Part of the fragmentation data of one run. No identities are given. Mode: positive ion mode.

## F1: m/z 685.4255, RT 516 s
118.1021 <45> | 128.9521 <39> | 135.1152 <37> | 139.1450 <44> | 147.1140 <41> | 149.0419 <51> | 207.0374 <43> | 221.0810 <67> | 225.0427 <38> | 226.9613 <37> | 233.1644 <49> | 250.1355 <45> | 270.0166 <37> | 274.1434 <41> | 547.4614 <39> | 565.4524 <39> | 607.9130 <38> | 650.4225 <38> | 668.9327 <46> | 683.4315 <63> | 683.4838 <51> | 685.4346 <100>

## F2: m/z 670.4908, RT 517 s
106.0763 <25> | 182.0487 <18> | 250.8821 <19> | 265.9698 <31> | 285.0020 <17> | 293.8324 <18> | 311.3016 <27> | 316.1234 <19> | 334.1260 <33> | 335.1349 <16> | 423.9117 <20> | 427.2211 <21> | 473.2567 <16> | 505.3256 <19> | 523.0211 <20> | 558.3788 <57> | 559.3828 <23> | 601.2231 <17> | 641.3983 <19> | 667.9858 <22> | 668.4695 <19> | 670.4951 <100>

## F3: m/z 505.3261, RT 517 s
76.9714 <63> | 112.0517 <69> | 158.9575 <72> | 183.0599 <60> | 184.8914 <79> | 196.9704 <63> | 202.8972 <66> | 208.1272 <69> | 235.2509 <68> | 236.9789 <62> | 271.1429 <63> | 273.1721 <69> | 314.2854 <57> | 371.1725 <56> | 406.2490 <56> | 433.2610 <69> | 447.2760 <62> | 449.2693 <78> | 502.3502 <71> | 502.5286 <60> | 503.3486 <100> | 503.4103 <56>

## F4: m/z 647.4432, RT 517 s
123.1183 <16> | 147.1176 <21> | 159.0303 <19> | 161.1305 <16> | 162.9827 <16> | 217.9250 <17> | 234.1502 <17> | 247.1102 <18> | 283.2674 <22> | 291.1162 <20> | 347.1580 <18> | 423.2000 <16> | 535.3156 <27> | 561.4225 <16> | 570.1144 <22> | 608.4193 <100> | 609.4068 <41> | 624.8469 <16> | 629.3726 <17> | 644.5930 <21> | 645.4747 <40> | 647.4448 <98>

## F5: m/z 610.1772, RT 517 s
147.0622 <20> | 149.0456 <34> | 167.0579 <15> | 221.0836 <32> | 239.0928 <25> | 267.0003 <52> | 267.9997 <16> | 268.9910 <19> | 281.0534 <25> | 282.0506 <18> | 285.0101 <47> | 286.0094 <21> | 287.0082 <16> | 299.0606 <45> | 344.9768 <19> | 355.0687 <47> | 356.0726 <18> | 357.0672 <20> | 400.9833 <25> | 401.9890 <17> | 418.9972 <29> | 608.4183 <100>

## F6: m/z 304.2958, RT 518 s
67.9966 <15> | 91.0293 <13> | 91.0578 <38> | 91.0695 <29> | 92.0653 <21> | 120.9552 <20> | 145.0266 <8> | 160.1044 <25> | 169.0817 <21> | 172.1155 <19> | 199.1307 <33> | 200.0727 <17> | 205.1780 <12> | 206.9695 <8> | 210.1312 <23> | 212.2374 <100> | 259.1371 <18> | 261.1319 <18> | 272.1346 <19> | 292.0961 <14> | 302.1841 <21> | 304.2963 <19>

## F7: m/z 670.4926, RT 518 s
129.9888 <12> | 145.0650 <9> | 172.0685 <10> | 184.8879 <10> | 193.0909 <10> | 216.0845 <9> | 216.9226 <9> | 219.2088 <9> | 283.2651 <11> | 294.8135 <10> | 428.2477 <10> | 446.2462 <23> | 447.2542 <26> | 459.3421 <11> | 554.0870 <9> | 558.3751 <32> | 559.3560 <11> | 559.3939 <16> | 667.2118 <10> | 667.7900 <10> | 668.4739 <11> | 670.5018 <100>

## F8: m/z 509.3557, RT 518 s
129.9876 <48> | 180.8884 <53> | 215.0909 <41> | 239.8687 <46> | 252.1646 <38> | 269.8247 <45> | 310.3085 <51> | 325.1299 <40> | 339.1451 <48> | 341.1604 <38> | 343.8235 <51> | 346.8083 <37> | 358.2507 <42> | 394.4153 <49> | 398.2231 <46> | 426.7785 <37> | 469.3437 <58> | 471.8220 <39> | 482.5479 <45> | 495.2708 <52> | 506.3394 <53> | 507.3272 <100>

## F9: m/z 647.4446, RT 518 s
117.0909 <15> | 123.9461 <16> | 202.1208 <13> | 202.9943 <13> | 204.1352 <13> | 220.1380 <15> | 226.9495 <13> | 245.0504 <13> | 291.1122 <15> | 347.1727 <29> | 385.2629 <14> | 415.0511 <12> | 509.3515 <14> | 518.3071 <13> | 535.3265 <19> | 561.3774 <14> | 577.4013 <12> | 608.4191 <100> | 609.4174 <30> | 643.8781 <14> | 645.4869 <35> | 647.4509 <59>

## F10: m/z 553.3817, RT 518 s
129.9830 <19> | 147.1146 <23> | 153.0591 <20> | 181.0518 <24> | 183.0444 <20> | 202.8157 <19> | 218.1463 <22> | 230.9489 <22> | 242.9497 <25> | 271.2881 <18> | 276.2476 <20> | 283.2617 <19> | 284.7981 <18> | 288.2176 <29> | 313.2113 <18> | 325.8049 <21> | 369.2169 <22> | 513.8235 <20> | 550.6416 <19> | 551.3644 <59> | 551.6251 <24> | 553.3881 <100>

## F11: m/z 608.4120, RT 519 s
147.0645 <9> | 149.0454 <9> | 221.0833 <5> | 239.0955 <12> | 266.9976 <9> | 281.0526 <5> | 283.0399 <5> | 285.0087 <19> | 286.0075 <7> | 299.0617 <13> | 300.0601 <9> | 326.9667 <6> | 335.0559 <7> | 344.9764 <6> | 355.0698 <20> | 357.0667 <5> | 400.0005 <5> | 400.9790 <16> | 418.9994 <7> | 565.2632 <5> | 605.4070 <7> | 608.4194 <100>

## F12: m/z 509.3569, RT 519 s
110.1054 <31> | 135.0996 <25> | 148.9308 <27> | 151.9751 <22> | 181.0036 <25> | 185.1265 <24> | 190.1539 <33> | 191.1019 <23> | 201.0565 <27> | 213.7997 <27> | 232.8645 <24> | 255.0681 <21> | 274.1840 <27> | 290.7981 <23> | 291.1648 <26> | 305.1516 <24> | 318.7834 <23> | 348.1737 <22> | 368.2003 <24> | 451.6620 <26> | 506.3432 <42> | 507.3294 <100>

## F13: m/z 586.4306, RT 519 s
116.0630 <15> | 158.9631 <18> | 174.0338 <17> | 174.1687 <18> | 226.1012 <18> | 230.0967 <20> | 240.9581 <17> | 250.0666 <30> | 266.9683 <15> | 303.9463 <16> | 306.1273 <76> | 307.1273 <14> | 362.1902 <60> | 364.1973 <14> | 418.2464 <51> | 419.2660 <15> | 424.7579 <17> | 473.3754 <15> | 474.3139 <100> | 475.3148 <17> | 530.3802 <47> | 531.3719 <30>

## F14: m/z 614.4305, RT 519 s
123.0989 <32> | 147.0649 <59> | 150.0457 <49> | 170.0303 <48> | 216.7522 <35> | 224.0623 <33> | 239.0959 <53> | 281.0496 <65> | 282.0554 <58> | 286.0113 <100> | 287.0172 <50> | 356.0760 <73> | 357.0646 <65> | 357.8289 <38> | 391.1823 <35> | 502.3069 <53> | 572.3524 <33> | 576.8945 <41> | 611.4307 <36> | 612.4087 <46> | 612.4241 <69> | 614.4386 <85>

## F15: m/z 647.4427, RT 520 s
122.0984 <11> | 146.9601 <7> | 202.1020 <9> | 222.9792 <7> | 235.0521 <7> | 248.9888 <7> | 282.0628 <10> | 292.1063 <12> | 296.1958 <8> | 311.0803 <8> | 367.1432 <9> | 401.2155 <7> | 474.2982 <9> | 479.2614 <7> | 530.2352 <7> | 601.4206 <8> | 604.4849 <7> | 608.4204 <100> | 609.4225 <46> | 610.4243 <15> | 645.4904 <18> | 647.4491 <18>

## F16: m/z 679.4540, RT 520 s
94.0669 <15> | 136.1101 <15> | 147.1191 <14> | 166.1083 <13> | 202.0879 <13> | 298.2134 <13> | 325.3237 <15> | 340.0475 <13> | 381.1422 <16> | 430.3220 <15> | 437.3322 <15> | 495.2389 <14> | 496.2635 <18> | 552.3221 <13> | 597.3664 <16> | 608.4149 <33> | 643.4236 <13> | 676.4741 <23> | 677.4362 <26> | 677.4568 <36> | 677.4885 <21> | 679.4615 <100>

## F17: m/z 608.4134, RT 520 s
147.0619 <5> | 149.0458 <4> | 221.0818 <9> | 239.0922 <5> | 240.0980 <3> | 266.9953 <4> | 281.0499 <5> | 285.0074 <6> | 286.0097 <5> | 299.0617 <3> | 317.0597 <3> | 335.0711 <3> | 336.0663 <2> | 355.0651 <7> | 356.0765 <3> | 400.9859 <3> | 419.2253 <2> | 565.2584 <2> | 605.3730 <2> | 605.4257 <3> | 606.4462 <2> | 608.4197 <100>

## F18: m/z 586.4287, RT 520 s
197.8629 <11> | 226.0977 <13> | 250.0623 <17> | 251.0497 <11> | 275.1665 <11> | 282.1753 <14> | 306.1260 <35> | 324.2076 <12> | 362.1912 <87> | 363.1903 <12> | 418.2527 <53> | 419.2489 <20> | 420.2481 <17> | 474.3123 <100> | 475.2428 <10> | 475.3194 <39> | 476.3230 <12> | 477.3133 <10> | 530.3699 <46> | 531.3946 <12> | 583.4884 <10> | 584.5099 <14>

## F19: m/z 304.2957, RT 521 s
73.9785 <28> | 90.9210 <31> | 91.0425 <24> | 91.0652 <24> | 92.0480 <25> | 101.0776 <22> | 133.0918 <29> | 150.0865 <49> | 212.2365 <100> | 212.8981 <8> | 213.1305 <21> | 213.2293 <24> | 214.1698 <12> | 230.1913 <18> | 247.2077 <8> | 257.1412 <23> | 260.2528 <20> | 262.1249 <20> | 274.1241 <33> | 275.1547 <27> | 287.1469 <25> | 302.2824 <8>

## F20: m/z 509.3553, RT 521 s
121.1017 <48> | 134.9975 <50> | 171.1009 <37> | 184.8877 <38> | 261.2588 <54> | 315.2359 <62> | 316.1766 <41> | 335.1902 <43> | 341.1782 <55> | 343.1995 <39> | 352.8309 <44> | 357.1246 <50> | 389.3202 <37> | 397.2181 <41> | 419.2049 <38> | 426.7983 <41> | 467.3185 <38> | 494.2914 <36> | 505.8322 <51> | 506.1681 <52> | 507.3279 <100> | 509.3568 <36>

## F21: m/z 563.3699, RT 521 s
107.9667 <13> | 158.9645 <9> | 168.9365 <11> | 177.1599 <9> | 226.9461 <12> | 254.2545 <8> | 265.0428 <9> | 278.0065 <8> | 302.1855 <7> | 316.2898 <7> | 368.2111 <11> | 419.3394 <9> | 451.2509 <8> | 466.2176 <7> | 477.2147 <10> | 514.2333 <9> | 519.2827 <8> | 560.8458 <9> | 561.3915 <27> | 561.4896 <9> | 561.5792 <8> | 563.3726 <100>

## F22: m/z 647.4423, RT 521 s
119.0863 <4> | 122.1011 <4> | 147.1240 <4> | 152.9037 <4> | 291.1169 <4> | 294.2631 <3> | 347.1721 <8> | 360.9412 <3> | 474.3221 <5> | 530.3555 <5> | 535.3190 <5> | 591.3968 <4> | 608.0712 <4> | 608.4196 <100> | 609.4255 <33> | 609.6459 <5> | 610.4269 <9> | 613.7335 <4> | 644.4099 <4> | 644.7509 <4> | 645.3629 <14> | 645.4852 <4>

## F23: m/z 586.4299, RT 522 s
145.9122 <8> | 168.9935 <7> | 170.0359 <10> | 224.0739 <7> | 226.1004 <11> | 233.0555 <8> | 241.1122 <9> | 250.0636 <7> | 306.1258 <31> | 324.2221 <8> | 362.1848 <43> | 363.1889 <12> | 410.0699 <7> | 418.2466 <56> | 419.2503 <32> | 473.8642 <7> | 474.3133 <100> | 475.3159 <24> | 530.3741 <24> | 531.3858 <12> | 547.4487 <7> | 584.3840 <7>

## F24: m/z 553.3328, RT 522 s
150.9045 <20> | 177.1679 <22> | 186.0779 <22> | 255.2362 <20> | 299.3463 <27> | 303.6752 <24> | 362.0539 <24> | 370.2173 <23> | 371.4379 <21> | 441.2160 <67> | 465.2685 <23> | 497.2758 <100> | 498.2811 <86> | 499.2736 <26> | 505.3893 <22> | 519.4144 <20> | 550.6339 <35> | 551.3674 <74> | 551.3788 <62> | 551.3982 <65> | 551.5058 <28> | 551.6154 <20>

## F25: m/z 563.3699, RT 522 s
90.9798 <13> | 133.0643 <9> | 134.1133 <10> | 136.0751 <11> | 139.0725 <9> | 159.9693 <9> | 182.8907 <8> | 215.2016 <9> | 226.9547 <11> | 251.1255 <8> | 262.0767 <9> | 287.0964 <11> | 301.2142 <9> | 334.0616 <11> | 335.0664 <9> | 391.3139 <9> | 412.2089 <10> | 430.6682 <10> | 462.0927 <10> | 558.6494 <9> | 559.3882 <11> | 563.3736 <100>

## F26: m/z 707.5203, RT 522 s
70.9644 <16> | 107.0689 <14> | 122.0967 <100> | 123.0590 <13> | 123.0929 <14> | 132.0492 <14> | 155.1516 <15> | 282.1570 <13> | 313.2038 <17> | 314.1273 <15> | 378.9673 <18> | 380.2198 <15> | 418.2514 <31> | 419.2626 <15> | 441.3030 <14> | 474.3051 <38> | 475.9982 <16> | 483.3040 <15> | 526.2591 <14> | 530.3796 <15> | 556.8726 <14> | 586.4165 <17>

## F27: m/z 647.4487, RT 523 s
122.0973 <20> | 146.1070 <11> | 155.0723 <14> | 158.9631 <10> | 177.0143 <12> | 243.0166 <11> | 266.8996 <15> | 270.1350 <11> | 291.1129 <12> | 313.2003 <11> | 347.1749 <22> | 419.2824 <14> | 443.2817 <11> | 530.3648 <11> | 545.3529 <11> | 604.4155 <12> | 606.3009 <11> | 608.4156 <100> | 609.4141 <72> | 645.3671 <17> | 645.4792 <15> | 647.4536 <27>

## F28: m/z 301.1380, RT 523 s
122.0938 <37> | 129.0225 <39> | 145.0911 <33> | 146.0950 <39> | 150.0987 <39> | 170.0923 <29> | 184.8907 <38> | 185.1181 <100> | 198.1290 <34> | 203.0451 <39> | 211.8888 <28> | 212.2344 <47> | 213.1364 <35> | 217.0772 <37> | 222.1118 <36> | 225.1388 <37> | 230.1779 <35> | 240.1705 <29> | 254.1848 <53> | 282.1745 <36> | 298.0652 <33> | 299.2243 <30>

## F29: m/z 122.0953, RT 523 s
44.9392 <8> | 58.9020 <14> | 91.1031 <17> | 92.0476 <27> | 93.0512 <14> | 101.9096 <9> | 103.1369 <3> | 106.0460 <14> | 106.0663 <100> | 107.0722 <72> | 107.9707 <9> | 108.0756 <11> | 118.8431 <6> | 120.0809 <26> | 122.0965 <26>

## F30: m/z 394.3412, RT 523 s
106.9000 <16> | 109.9297 <17> | 115.8998 <15> | 134.0968 <74> | 135.0992 <11> | 144.0833 <10> | 149.0226 <12> | 157.0063 <12> | 158.9250 <12> | 164.1690 <14> | 166.0513 <11> | 181.0861 <13> | 226.9309 <11> | 273.0868 <13> | 307.2438 <11> | 322.2392 <11> | 323.2635 <18> | 335.1971 <11> | 337.2783 <12> | 353.1939 <10> | 391.1992 <11> | 394.3468 <100>

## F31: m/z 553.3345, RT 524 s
55.0357 <24> | 143.0840 <20> | 216.9186 <22> | 282.2803 <23> | 284.8174 <25> | 298.1678 <20> | 299.3513 <51> | 313.1940 <26> | 352.9389 <19> | 369.2143 <38> | 370.2199 <20> | 387.2489 <23> | 441.2104 <24> | 497.2818 <46> | 498.2820 <27> | 522.7075 <20> | 525.3410 <24> | 550.6279 <58> | 550.9462 <20> | 551.3531 <54> | 551.4053 <100> | 551.6220 <36>

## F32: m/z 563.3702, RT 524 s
132.9838 <16> | 140.0481 <14> | 151.9648 <13> | 161.1332 <14> | 165.0807 <14> | 166.0667 <20> | 175.9537 <15> | 226.9570 <37> | 262.8695 <16> | 292.1565 <16> | 360.3662 <15> | 495.3402 <14> | 496.1556 <13> | 501.4632 <16> | 523.9506 <14> | 525.3228 <15> | 549.2703 <14> | 553.2986 <17> | 561.3298 <16> | 561.3961 <22> | 561.5016 <20> | 563.3759 <100>

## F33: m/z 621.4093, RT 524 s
147.0056 <12> | 191.1371 <11> | 231.0420 <12> | 240.9604 <18> | 311.2975 <11> | 315.0599 <34> | 317.0566 <87> | 318.0476 <20> | 320.0414 <14> | 332.9198 <14> | 333.0680 <32> | 334.0611 <19> | 335.0705 <37> | 356.2108 <16> | 371.3722 <15> | 391.2071 <12> | 392.8307 <11> | 521.2236 <13> | 523.2133 <21> | 618.4656 <14> | 619.4061 <51> | 621.4141 <100>

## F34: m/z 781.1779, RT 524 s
122.0964 <28> | 178.1704 <23> | 216.9215 <30> | 223.0974 <20> | 224.0527 <23> | 225.0412 <30> | 237.8961 <21> | 341.0248 <44> | 356.0679 <24> | 361.0268 <41> | 371.1013 <20> | 371.9170 <20> | 443.3912 <19> | 583.4030 <22> | 610.0992 <21> | 647.9837 <19> | 670.4682 <23> | 684.4658 <21> | 750.1708 <21> | 778.6805 <19> | 779.5130 <35> | 781.1832 <100>

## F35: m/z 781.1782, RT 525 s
92.8764 <15> | 122.0966 <31> | 147.0632 <18> | 148.0715 <11> | 221.0949 <11> | 226.9436 <14> | 283.0488 <15> | 285.0045 <15> | 300.0522 <11> | 301.0613 <15> | 341.0138 <16> | 345.9813 <11> | 346.0362 <13> | 357.0689 <12> | 360.0317 <13> | 692.1092 <11> | 724.8150 <12> | 747.5172 <13> | 778.4960 <13> | 778.8362 <11> | 779.5065 <17> | 781.1815 <100>

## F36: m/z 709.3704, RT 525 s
122.0976 <93> | 128.0293 <28> | 149.0613 <30> | 200.9427 <34> | 231.1597 <37> | 233.9855 <28> | 242.9290 <28> | 255.1503 <34> | 301.2236 <36> | 304.1774 <28> | 316.1722 <29> | 334.8942 <29> | 371.1491 <31> | 383.9029 <28> | 439.1468 <28> | 538.3667 <34> | 553.3585 <40> | 584.3784 <43> | 705.8062 <32> | 706.5311 <60> | 707.4470 <56> | 709.3658 <100>

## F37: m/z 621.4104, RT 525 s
90.9758 <15> | 156.9562 <14> | 158.9604 <17> | 191.1391 <26> | 225.0396 <17> | 287.1090 <18> | 301.0153 <19> | 315.0553 <53> | 316.0545 <16> | 317.0510 <34> | 319.0560 <14> | 331.2001 <14> | 333.0674 <26> | 334.0668 <16> | 335.0728 <28> | 521.2126 <20> | 523.2187 <39> | 611.4017 <18> | 613.9438 <15> | 619.3565 <26> | 619.7571 <15> | 621.4128 <100>

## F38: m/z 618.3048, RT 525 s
128.0383 <16> | 133.0961 <18> | 163.1071 <17> | 237.1105 <15> | 240.9672 <20> | 243.1121 <17> | 266.2034 <21> | 271.0785 <24> | 299.0266 <35> | 315.0567 <92> | 316.0582 <16> | 317.0553 <18> | 320.0451 <18> | 333.0640 <100> | 335.0630 <41> | 336.0714 <32> | 521.2216 <35> | 522.2214 <32> | 523.2130 <22> | 577.1787 <15> | 605.0745 <15> | 616.4517 <18>

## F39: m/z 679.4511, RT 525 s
132.9790 <15> | 155.9703 <13> | 162.1273 <15> | 192.9862 <14> | 196.1387 <14> | 226.9612 <17> | 342.1117 <18> | 348.1387 <17> | 381.1480 <14> | 406.2447 <14> | 413.2671 <13> | 416.3194 <16> | 442.2973 <16> | 452.2184 <15> | 495.2589 <34> | 495.2951 <17> | 496.2657 <14> | 543.3055 <16> | 594.3514 <14> | 677.0616 <14> | 677.4464 <37> | 679.4534 <100>

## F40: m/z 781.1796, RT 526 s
55.0032 <11> | 120.9854 <11> | 122.0961 <20> | 123.1051 <11> | 226.9550 <10> | 251.1344 <12> | 267.9905 <10> | 285.0557 <9> | 341.2915 <11> | 347.9793 <15> | 356.0715 <18> | 358.0724 <14> | 368.2219 <10> | 516.6544 <10> | 551.3383 <10> | 561.5215 <13> | 649.8947 <12> | 662.3752 <10> | 751.4574 <12> | 771.4487 <11> | 779.5167 <23> | 781.1870 <100>

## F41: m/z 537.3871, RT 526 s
101.0574 <18> | 110.0695 <16> | 129.9850 <16> | 132.9837 <14> | 133.9817 <17> | 163.0309 <14> | 177.1013 <16> | 184.8848 <14> | 200.8744 <14> | 231.1205 <15> | 266.1712 <18> | 298.8210 <16> | 299.1823 <14> | 318.7898 <18> | 341.0011 <16> | 369.2096 <16> | 370.2030 <16> | 371.1725 <21> | 471.7295 <16> | 484.9714 <15> | 534.8677 <15> | 537.3902 <100>

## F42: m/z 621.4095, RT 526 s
98.8526 <11> | 99.0803 <11> | 216.9213 <11> | 231.1024 <10> | 299.0206 <11> | 301.0227 <16> | 315.0550 <14> | 332.2118 <11> | 333.0703 <18> | 335.0636 <13> | 447.3140 <10> | 487.4467 <10> | 521.2180 <26> | 522.2084 <18> | 523.2233 <17> | 581.4476 <10> | 586.3870 <11> | 606.3388 <11> | 618.4580 <12> | 619.3644 <10> | 619.4083 <17> | 621.4146 <100>

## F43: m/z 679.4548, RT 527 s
109.0986 <12> | 155.0719 <14> | 224.9800 <13> | 300.1402 <17> | 325.0856 <27> | 342.9850 <15> | 359.0297 <14> | 381.1277 <15> | 383.1326 <19> | 486.9371 <13> | 491.2287 <13> | 495.2603 <19> | 496.2573 <13> | 552.3369 <13> | 604.9183 <15> | 606.3829 <17> | 641.5798 <13> | 676.4645 <23> | 677.4302 <23> | 677.4520 <32> | 677.5724 <13> | 679.4604 <100>

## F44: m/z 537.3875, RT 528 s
90.9814 <7> | 95.0856 <8> | 132.9904 <9> | 180.0961 <8> | 205.8790 <8> | 208.8828 <7> | 213.1038 <8> | 226.9489 <7> | 262.8142 <8> | 282.3266 <7> | 291.1159 <7> | 317.8022 <9> | 318.7815 <7> | 327.2564 <7> | 341.1772 <9> | 369.2154 <9> | 374.0262 <7> | 419.1996 <7> | 431.2536 <8> | 490.4874 <8> | 496.3897 <11> | 537.3931 <100>

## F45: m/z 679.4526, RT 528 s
129.9870 <18> | 147.1187 <19> | 236.8776 <19> | 239.1683 <18> | 271.0116 <21> | 307.1352 <26> | 325.0535 <18> | 343.1506 <28> | 409.2670 <23> | 435.0148 <19> | 495.3659 <19> | 496.2479 <23> | 496.2966 <23> | 537.3950 <34> | 603.4256 <19> | 629.3720 <20> | 651.0464 <18> | 654.7386 <23> | 663.4507 <22> | 676.7382 <20> | 677.4411 <30> | 679.4526 <100>

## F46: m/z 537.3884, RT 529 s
125.0693 <4> | 137.0515 <3> | 139.1073 <3> | 171.1056 <4> | 197.9778 <3> | 236.1735 <3> | 254.2633 <3> | 274.8046 <3> | 280.8170 <4> | 281.0505 <4> | 289.7964 <3> | 290.7915 <3> | 302.1259 <3> | 369.2037 <6> | 370.2096 <4> | 408.7920 <5> | 452.0533 <3> | 463.1871 <3> | 521.2742 <3> | 534.3405 <3> | 535.3302 <4> | 537.3915 <100>

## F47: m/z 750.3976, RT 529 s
387.2104 <4> | 441.3042 <3> | 447.1364 <3> | 473.1480 <4> | 487.1721 <3> | 489.1848 <3> | 507.2150 <3> | 521.2233 <6> | 537.3936 <3> | 631.4324 <3> | 632.4261 <3> | 653.3263 <5> | 655.3096 <7> | 693.3430 <24> | 694.3508 <8> | 695.3451 <13> | 696.3516 <4> | 709.3771 <100> | 710.3821 <47> | 711.3758 <55> | 712.3785 <30> | 713.3788 <4>

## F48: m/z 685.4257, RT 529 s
224.0642 <9> | 239.1098 <9> | 240.1204 <8> | 273.2607 <8> | 281.0472 <9> | 299.0719 <8> | 327.0908 <8> | 358.2189 <8> | 359.0293 <17> | 374.3077 <9> | 420.8434 <8> | 504.1357 <8> | 537.4130 <8> | 564.5577 <8> | 565.6933 <7> | 618.3556 <8> | 651.4578 <11> | 676.8935 <8> | 682.4797 <7> | 683.3455 <13> | 683.4160 <17> | 685.4333 <100>

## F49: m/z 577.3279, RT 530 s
95.0197 <20> | 115.0740 <17> | 136.0886 <19> | 168.9454 <38> | 170.9331 <20> | 180.0988 <26> | 186.9608 <21> | 201.1684 <19> | 222.9454 <28> | 222.9692 <27> | 240.9576 <100> | 242.9533 <42> | 289.1631 <21> | 303.1889 <22> | 409.1331 <42> | 410.1533 <28> | 411.1420 <31> | 498.2140 <19> | 552.0295 <18> | 574.4801 <18> | 575.3655 <32> | 575.5122 <20>

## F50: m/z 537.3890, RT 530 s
145.0125 <1> | 156.1723 <1> | 174.1239 <1> | 177.0170 <1> | 199.8136 <1> | 269.8735 <1> | 326.7610 <2> | 336.8103 <1> | 369.2057 <6> | 371.2042 <1> | 400.8152 <1> | 440.4131 <1> | 480.0281 <1> | 489.2734 <1> | 498.6558 <2> | 520.9626 <1> | 528.6946 <1> | 529.4467 <1> | 535.0073 <1> | 535.3401 <2> | 535.8593 <1> | 537.3943 <100>

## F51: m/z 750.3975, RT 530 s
142.8368 <3> | 331.1353 <7> | 363.8894 <3> | 401.1977 <4> | 447.1597 <4> | 449.1346 <4> | 487.1819 <6> | 524.8449 <3> | 631.4321 <5> | 653.3214 <8> | 654.3236 <3> | 655.3138 <3> | 656.3157 <5> | 693.3495 <16> | 694.3545 <8> | 695.3376 <12> | 697.3526 <3> | 709.3814 <100> | 710.3854 <42> | 711.3835 <45> | 712.3861 <21> | 713.3846 <3>

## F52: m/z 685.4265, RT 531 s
173.0776 <7> | 239.0953 <10> | 242.8058 <7> | 271.2616 <9> | 274.1508 <8> | 281.0683 <9> | 430.1069 <9> | 492.9873 <9> | 496.2852 <7> | 523.0726 <8> | 537.4048 <16> | 550.0786 <7> | 564.3565 <8> | 591.6635 <9> | 619.0461 <12> | 621.4304 <14> | 635.4006 <8> | 673.4362 <8> | 682.9631 <8> | 683.4338 <23> | 683.7591 <8> | 685.4334 <100>

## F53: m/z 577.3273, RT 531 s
126.9264 <12> | 136.0775 <12> | 170.9317 <23> | 184.9286 <16> | 188.9425 <13> | 197.9386 <13> | 222.9486 <19> | 224.9528 <26> | 234.8305 <13> | 240.7570 <12> | 240.9587 <100> | 242.9144 <18> | 242.9539 <29> | 325.2624 <14> | 409.1403 <44> | 410.1396 <17> | 411.1453 <24> | 412.1930 <20> | 455.8759 <13> | 574.4155 <15> | 575.2506 <13> | 577.3259 <40>

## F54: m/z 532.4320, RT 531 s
105.0010 <47> | 111.1143 <17> | 115.0231 <47> | 133.0374 <17> | 143.0167 <100> | 143.0415 <20> | 144.0149 <12> | 145.0145 <14> | 155.0847 <17> | 161.0285 <19> | 219.1143 <15> | 256.1848 <14> | 325.8190 <15> | 329.2193 <16> | 333.8036 <17> | 447.2857 <12> | 477.2978 <16> | 529.3532 <15> | 529.4042 <16> | 530.3518 <12> | 530.4089 <16> | 530.4611 <12>

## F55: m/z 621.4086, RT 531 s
125.1344 <16> | 168.9381 <20> | 170.9377 <25> | 192.9718 <17> | 222.9449 <15> | 238.1146 <15> | 240.9599 <100> | 241.9603 <35> | 242.9568 <88> | 311.3293 <16> | 409.1452 <51> | 410.1516 <22> | 411.1449 <61> | 412.1385 <17> | 413.3737 <16> | 537.3954 <18> | 577.3321 <58> | 578.3300 <33> | 579.3317 <100> | 580.3406 <38> | 618.4639 <16> | 619.4192 <24>

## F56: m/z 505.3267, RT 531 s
78.9769 <85> | 95.0860 <61> | 113.0317 <89> | 121.0996 <93> | 149.0254 <81> | 152.1541 <76> | 199.0940 <68> | 254.1056 <74> | 256.2740 <94> | 262.1122 <87> | 303.1831 <80> | 313.2110 <76> | 314.2475 <100> | 389.2538 <70> | 393.1984 <74> | 427.1771 <63> | 462.1913 <83> | 483.1511 <67> | 502.3664 <74> | 502.4006 <67> | 503.3269 <68> | 503.4643 <83>

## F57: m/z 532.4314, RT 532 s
84.0291 <14> | 89.0068 <13> | 104.9929 <19> | 106.0028 <15> | 108.0888 <15> | 113.1333 <15> | 115.0195 <35> | 123.1231 <15> | 133.0323 <14> | 143.0154 <100> | 144.0175 <22> | 145.0141 <15> | 161.0290 <24> | 253.1483 <13> | 329.2265 <17> | 373.2432 <15> | 418.2522 <17> | 444.3398 <14> | 509.3977 <15> | 517.1083 <13> | 529.3703 <15> | 530.3717 <17>

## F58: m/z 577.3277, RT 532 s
128.9909 <16> | 170.9372 <16> | 180.1021 <15> | 186.9513 <25> | 222.9512 <34> | 235.0471 <14> | 240.8991 <16> | 240.9606 <100> | 242.9559 <61> | 244.9536 <17> | 279.1396 <15> | 313.2673 <14> | 324.3656 <15> | 376.2215 <15> | 411.1425 <35> | 411.1793 <15> | 450.3850 <15> | 450.8244 <17> | 507.2617 <14> | 574.4326 <22> | 575.3842 <34> | 575.4006 <21>

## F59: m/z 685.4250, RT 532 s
103.0765 <12> | 107.0793 <15> | 170.0976 <18> | 177.1176 <11> | 233.1104 <12> | 269.0012 <13> | 311.2064 <11> | 341.0244 <12> | 429.2405 <14> | 439.3236 <12> | 497.2567 <12> | 498.2647 <15> | 600.3710 <14> | 621.4176 <12> | 633.5606 <12> | 635.3554 <12> | 670.9644 <12> | 677.5020 <13> | 682.5953 <13> | 683.4319 <27> | 683.7955 <12> | 685.4334 <100>

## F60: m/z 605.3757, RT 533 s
109.1030 <15> | 213.1046 <13> | 226.1135 <13> | 250.1268 <13> | 281.0482 <12> | 284.1164 <12> | 315.0665 <12> | 337.3256 <13> | 370.1733 <13> | 400.9760 <11> | 460.2293 <11> | 533.8753 <11> | 537.3997 <100> | 537.6115 <15> | 538.4036 <55> | 538.4564 <13> | 540.3979 <13> | 544.5469 <12> | 547.2720 <12> | 551.1902 <13> | 603.3871 <23> | 603.4520 <14>

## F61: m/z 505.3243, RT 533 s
95.0918 <73> | 109.1072 <96> | 171.0646 <58> | 227.1053 <41> | 231.2180 <57> | 243.1271 <54> | 258.9767 <62> | 299.0558 <49> | 330.3398 <51> | 375.2068 <42> | 387.2849 <47> | 404.3989 <56> | 409.2081 <68> | 418.2766 <46> | 431.2593 <52> | 450.3850 <47> | 457.3432 <39> | 465.3074 <47> | 479.3350 <42> | 488.2569 <54> | 503.3176 <100> | 503.3669 <82>

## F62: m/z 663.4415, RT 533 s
95.0841 <30> | 117.0923 <27> | 147.1120 <46> | 163.1127 <26> | 201.1466 <30> | 251.0499 <29> | 316.1308 <29> | 345.1496 <32> | 383.1375 <73> | 439.2003 <42> | 440.2105 <47> | 495.2623 <99> | 496.2658 <57> | 551.3224 <100> | 552.3370 <33> | 607.3959 <51> | 608.3821 <37> | 629.9187 <30> | 637.7156 <33> | 661.3865 <32> | 661.4691 <73> | 663.4458 <39>

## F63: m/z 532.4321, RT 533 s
75.9030 <11> | 89.0085 <24> | 90.0424 <12> | 105.0018 <21> | 119.0168 <11> | 133.0323 <13> | 134.0417 <12> | 137.9784 <15> | 143.0167 <100> | 144.0243 <12> | 145.0128 <11> | 159.0079 <14> | 159.1083 <13> | 161.0297 <13> | 179.0430 <12> | 218.2075 <12> | 329.2296 <13> | 374.2739 <15> | 375.2525 <11> | 499.2863 <13> | 529.4266 <14> | 530.3780 <12>

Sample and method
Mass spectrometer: maXis
Run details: dose: 10 µM; run type: standard; extract: methanol
Title: NIH Pharmacologically Active Library
Repository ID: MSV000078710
